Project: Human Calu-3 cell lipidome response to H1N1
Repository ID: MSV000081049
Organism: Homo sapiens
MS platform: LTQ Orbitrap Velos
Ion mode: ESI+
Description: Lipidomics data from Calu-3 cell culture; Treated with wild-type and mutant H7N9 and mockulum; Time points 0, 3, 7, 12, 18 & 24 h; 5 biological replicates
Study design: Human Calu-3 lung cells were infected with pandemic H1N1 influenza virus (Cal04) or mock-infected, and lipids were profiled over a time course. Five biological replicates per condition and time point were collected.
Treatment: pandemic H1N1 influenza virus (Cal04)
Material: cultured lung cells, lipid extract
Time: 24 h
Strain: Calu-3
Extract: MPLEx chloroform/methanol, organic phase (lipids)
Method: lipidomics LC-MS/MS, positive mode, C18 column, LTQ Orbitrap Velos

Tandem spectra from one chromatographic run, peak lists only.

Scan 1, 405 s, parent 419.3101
m/z | abundance
275.0942 | 100
293.1674 | 54
127.0684 | 53
401.1883 | 29
384.1293 | 22
359.0565 | 13
148.9807 | 12
402.2885 | 12
361.2327 | 9
265.3165 | 9
376.8996 | 5
334.0519 | 4
411.0467 | 4
167.0230 | 3
357.2138 | 3
382.8243 | 3
385.1283 | 3
195.1045 | 3
221.0375 | 3
377.8294 | 2
374.2301 | 2
307.1488 | 2

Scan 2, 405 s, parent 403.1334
m/z | abundance
373.0849 | 100
388.1040 | 77
283.2582 | 53
132.1008 | 28
114.0898 | 24
345.0521 | 21
375.0976 | 20
128.9516 | 18
374.0868 | 18
342.2333 | 17
389.1021 | 17
277.2198 | 16
347.1335 | 16
339.0461 | 16
372.3128 | 16
333.3273 | 15
101.8808 | 14
105.9014 | 13
114.0993 | 12

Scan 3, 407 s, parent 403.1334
m/z | abundance
385.1216 | 100
329.1831 | 44
384.4289 | 44
343.2236 | 30
386.1651 | 26
283.1062 | 25
284.2730 | 20
273.1254 | 15
301.0341 | 14
114.1086 | 13
375.3294 | 13
367.2797 | 12
320.8551 | 11
362.0289 | 11
317.8460 | 11
270.7341 | 10
371.0805 | 10
303.2658 | 9
325.3733 | 9
368.2854 | 8
308.1483 | 8
394.3721 | 8

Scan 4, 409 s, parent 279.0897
m/z | abundance
205.0293 | 100
261.0881 | 58
148.9514 | 24
243.1313 | 13
167.0286 | 12
279.0856 | 10
221.1445 | 8
233.1563 | 7
218.9745 | 7
235.1170 | 5
165.0801 | 4
237.8829 | 4
251.1880 | 3
225.0715 | 3
177.0665 | 2
216.9710 | 2
237.0208 | 2
162.9790 | 2
153.0809 | 2
141.1188 | 2

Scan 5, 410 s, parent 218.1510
m/z | abundance
201.0508 | 100
200.0714 | 54
158.9624 | 25
176.9270 | 24
160.1046 | 14
176.0973 | 10
155.1474 | 10
183.0439 | 9
177.9349 | 9
173.0866 | 9
130.0209 | 9
111.0529 | 7
174.0043 | 5
106.1421 | 4
126.1026 | 4
101.9365 | 3

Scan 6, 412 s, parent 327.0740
m/z | abundance
250.8642 | 100
309.0926 | 28
267.0714 | 10
174.9709 | 6
221.1327 | 5
253.1580 | 5
310.0267 | 4
281.2893 | 4
133.1219 | 3
291.2266 | 3
271.2555 | 2
283.2350 | 2

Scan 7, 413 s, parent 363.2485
m/z | abundance
247.0829 | 100
99.0180 | 32
265.1020 | 29
345.1338 | 20
149.0411 | 19
346.1040 | 8
302.9523 | 8
305.2668 | 5
181.0242 | 5
321.1193 | 5
300.9630 | 5
333.2169 | 4
304.1033 | 3
249.1493 | 3
275.9792 | 2
331.2540 | 2
233.1741 | 2
319.1962 | 2
355.2770 | 2
282.0356 | 2
322.2116 | 2
327.1525 | 2

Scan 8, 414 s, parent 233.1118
m/z | abundance
233.1112 | 100
205.0983 | 11
163.0730 | 7
193.0194 | 6
215.1393 | 5
210.8977 | 4
175.1087 | 3
135.1146 | 3
173.1292 | 3
129.0678 | 3
215.0813 | 3
98.9742 | 3
191.1397 | 3
215.0234 | 3
121.1000 | 3
187.8804 | 3
215.1743 | 3
140.9882 | 2
187.1451 | 2
197.1259 | 2
149.0947 | 2
119.0828 | 2

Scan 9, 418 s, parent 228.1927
m/z | abundance
211.1335 | 100
193.0990 | 94
175.1088 | 32
210.1701 | 17
151.1678 | 2
97.1290 | 2

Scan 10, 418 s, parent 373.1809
m/z | abundance
187.0937 | 100
111.0425 | 33
373.1804 | 22
169.0834 | 18
227.1243 | 11
129.0528 | 8
101.0583 | 6
245.1347 | 4

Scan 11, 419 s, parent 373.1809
m/z | abundance
187.0017 | 100
227.0945 | 35
355.1637 | 14
169.0943 | 10
357.0052 | 8
111.0297 | 5
245.1156 | 4
356.0466 | 3
259.0692 | 2
364.7844 | 2
315.3237 | 2
261.1597 | 2
337.1906 | 2

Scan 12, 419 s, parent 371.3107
m/z | abundance
195.0333 | 100
129.0530 | 60
111.0426 | 57
268.2599 | 39
101.0585 | 21
355.0642 | 13
147.0629 | 13
116.9662 | 12
285.0066 | 10
361.9581 | 9
310.9917 | 8
268.9472 | 7
329.0030 | 7
138.9911 | 6
244.9542 | 5
133.0841 | 5
196.0379 | 4
329.0764 | 3
189.1074 | 3
101.0220 | 3
150.0151 | 2
192.8867 | 2

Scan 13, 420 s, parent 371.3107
m/z | abundance
259.1412 | 100
241.0755 | 27
355.0917 | 21
146.9690 | 21
128.9480 | 21
268.2079 | 15
353.1048 | 10
354.3160 | 7
328.9821 | 5
313.1328 | 4
362.2277 | 3
310.8549 | 3
315.0985 | 3

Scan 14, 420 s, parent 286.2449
m/z | abundance
177.0650 | 100
97.0038 | 3
224.9621 | 2
235.0485 | 2
160.9742 | 2

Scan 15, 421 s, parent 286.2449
m/z | abundance
269.1757 | 100
268.2677 | 29
177.0471 | 24
244.8520 | 18
270.0038 | 8
224.9788 | 8
226.2706 | 8
168.1873 | 5
241.1996 | 5
182.0375 | 5
230.1429 | 5
228.2778 | 5
155.0714 | 4
266.8792 | 4
251.2918 | 4
161.0920 | 3
191.1612 | 3
157.1089 | 2
171.9691 | 2
242.1302 | 2
86.0795 | 2

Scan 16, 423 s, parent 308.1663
m/z | abundance
238.0763 | 100
266.9854 | 27
267.9351 | 16
224.9757 | 12
229.9208 | 9
290.1712 | 5
247.0694 | 5
238.1506 | 5
277.9326 | 3
239.9162 | 3
152.1053 | 3
217.0469 | 2

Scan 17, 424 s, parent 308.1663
m/z | abundance
247.0980 | 100
238.0805 | 69
267.0245 | 50
290.1857 | 47
233.1819 | 27
248.0652 | 16
117.0462 | 14
291.1728 | 14
134.0526 | 12
223.0462 | 12
188.0077 | 7
266.2595 | 6
206.1869 | 5
129.0499 | 5
305.8621 | 5
259.1630 | 4
192.0940 | 4
281.0349 | 4
291.8728 | 4
200.2158 | 4
216.0804 | 4
195.2045 | 3

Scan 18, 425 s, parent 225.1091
m/z | abundance
225.1089 | 100
99.0792 | 12
105.0322 | 11
153.0889 | 7
107.0841 | 4
166.9549 | 4
207.0773 | 4
147.0419 | 4
123.0788 | 3
125.0944 | 3
97.0636 | 2
197.0931 | 2
95.0844 | 2
109.0998 | 2
207.1339 | 1
207.1708 | 1
135.0787 | 1
179.1763 | 1
165.0524 | 1
168.1357 | 1
209.0255 | 1
184.8866 | 1

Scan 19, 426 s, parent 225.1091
m/z | abundance
153.0411 | 100
207.2383 | 79
81.0670 | 53
55.0188 | 30
189.1420 | 25
179.2012 | 18
99.1230 | 17
209.0700 | 10
105.1077 | 8
97.0930 | 8
107.1248 | 6
123.1665 | 5
165.1036 | 4
161.1669 | 4
164.0827 | 3
135.1782 | 3
95.0015 | 3
113.1149 | 2
79.1120 | 2
137.0128 | 2

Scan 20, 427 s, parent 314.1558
m/z | abundance
297.0605 | 100
225.0754 | 94
295.9632 | 18
279.1549 | 3
255.0654 | 3

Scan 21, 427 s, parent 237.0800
m/z | abundance
195.0333 | 100
116.9665 | 59
191.0829 | 9
134.9768 | 9
237.0782 | 9
209.0931 | 7
219.0774 | 4
227.9222 | 4
152.9871 | 2

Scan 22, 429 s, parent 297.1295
m/z | abundance
279.2281 | 100
297.1261 | 46
261.2166 | 27
95.0846 | 21
111.0429 | 19
123.1150 | 15
243.2077 | 15
105.0314 | 13
279.1939 | 11
109.0996 | 10
100.0742 | 10
261.1801 | 8
107.0836 | 8
149.1302 | 8
151.1444 | 8
121.0990 | 8
282.1573 | 8
163.2001 | 8
279.9812 | 7
233.2236 | 7
183.2044 | 7
161.0495 | 7

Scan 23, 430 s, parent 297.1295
m/z | abundance
279.1536 | 100
261.2989 | 10
280.0900 | 9
256.1117 | 8
251.1306 | 7
243.1264 | 6
223.1669 | 6
237.0976 | 5
165.0690 | 5
181.0820 | 4
265.1177 | 4
135.1074 | 3
233.1364 | 3
127.1279 | 3
269.1115 | 3
255.0837 | 3
219.0245 | 3
191.0924 | 2
254.2096 | 2
195.0930 | 2
285.8635 | 2

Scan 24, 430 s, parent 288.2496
m/z | abundance
106.0848 | 100
227.1969 | 40
178.0681 | 18
288.2487 | 9
177.0650 | 6
270.2386 | 5
236.0514 | 4
265.9366 | 2

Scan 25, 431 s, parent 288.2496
m/z | abundance
106.0592 | 100
227.1658 | 37
270.1809 | 22
271.2556 | 13
88.1103 | 12
253.1823 | 5
177.0796 | 4
178.0495 | 3
260.0067 | 3
228.1544 | 3
252.1824 | 2
211.1385 | 2

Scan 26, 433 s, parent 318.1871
m/z | abundance
113.0582 | 100
225.1092 | 59
226.2130 | 35
91.0531 | 16
199.1299 | 10
272.1356 | 6
184.8836 | 6
180.8800 | 6
183.1706 | 6
152.1496 | 5
194.8166 | 5
118.0619 | 4

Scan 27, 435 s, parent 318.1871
m/z | abundance
301.1166 | 100
113.1097 | 15
300.1088 | 11
262.1629 | 9
209.0028 | 3
258.1371 | 3
225.1912 | 2

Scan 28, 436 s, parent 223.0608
m/z | abundance
207.0559 | 100
205.1439 | 22
176.9698 | 20
105.0666 | 6
187.1915 | 5
145.1226 | 4
195.1296 | 4
209.0118 | 3

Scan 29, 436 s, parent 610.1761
m/z | abundance
355.0647 | 100
221.0810 | 30
285.0053 | 26
299.0573 | 18
149.0426 | 16
281.0469 | 13
239.0908 | 12
400.9783 | 11
415.0304 | 10
418.9880 | 7
344.9723 | 5
266.9946 | 4
167.0533 | 3

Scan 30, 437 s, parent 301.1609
m/z | abundance
240.2286 | 100
229.9194 | 23
283.0740 | 20
269.1463 | 15
278.8076 | 12
284.0821 | 12
227.9216 | 11
239.9138 | 10
191.0446 | 9
283.1981 | 8
290.7806 | 5
243.1767 | 5
111.0454 | 5
193.2433 | 5
138.9908 | 5
100.8538 | 4
